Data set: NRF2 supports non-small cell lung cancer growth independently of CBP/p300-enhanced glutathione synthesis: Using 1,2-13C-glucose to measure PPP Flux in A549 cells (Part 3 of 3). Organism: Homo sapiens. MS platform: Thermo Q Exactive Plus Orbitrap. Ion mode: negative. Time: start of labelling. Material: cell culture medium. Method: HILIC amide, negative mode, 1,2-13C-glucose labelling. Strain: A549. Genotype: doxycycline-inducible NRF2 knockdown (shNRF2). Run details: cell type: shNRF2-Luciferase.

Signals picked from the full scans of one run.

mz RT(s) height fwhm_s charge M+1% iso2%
117.048 212 8.7e4 4 - - -
248.847 212 1.4e5 2 - - -
71.013 213 7.7e5 4 - - -
60.019 213 2.4e5 2 - - -
114.018 213 9.6e4 13 - - -
219.043 213 7.6e4 5 - - -
198.074 213 6.8e4 6 - - -
280.988 213 2.3e5 7 - - -
62.984 213 8.5e4 11 - - -
128.003 213 7.1e4 10 - - -
155.070 213 6.4e4 8 - - -
106.040 213 7.1e5 1 - - -
298.142 213 1.7e5 5 - - -
248.986 213 1.6e5 1 - - -
366.994 213 8.7e4 13 - - -
107.034 213 8.3e4 2 - - -
101.023 214 9.4e5 5 1 12 -
242.052 214 5.9e5 6 1 11 -
117.018 214 5.4e5 11 1 9 -
114.027 214 1.8e5 6 - - -
202.025 214 1.4e5 22 - - -
129.018 214 1.0e5 28 - - -
215.032 214 6.8e5 6 1 8 30
103.030 214 6.2e5 6 - - -
224.068 214 5.7e5 5 - - -
124.000 214 5.3e5 10 - - -
121.041 214 4.8e5 6 - - -
133.041 214 4.3e5 5 - - -
227.068 214 3.5e5 6 - - -
371.119 214 3.0e5 2 - - -
127.030 214 2.2e5 4 - - -
90.026 214 2.0e5 5 - - -
86.032 214 1.9e5 6 - - -
161.045 214 1.9e5 6 - - -
87.035 214 1.9e5 4 - - -
132.037 214 1.6e5 6 - - -
239.077 214 1.3e5 6 - - -
85.028 214 1.1e5 13 - - -
370.122 214 1.0e5 2 - - -
300.996 214 7.7e4 4 - - -
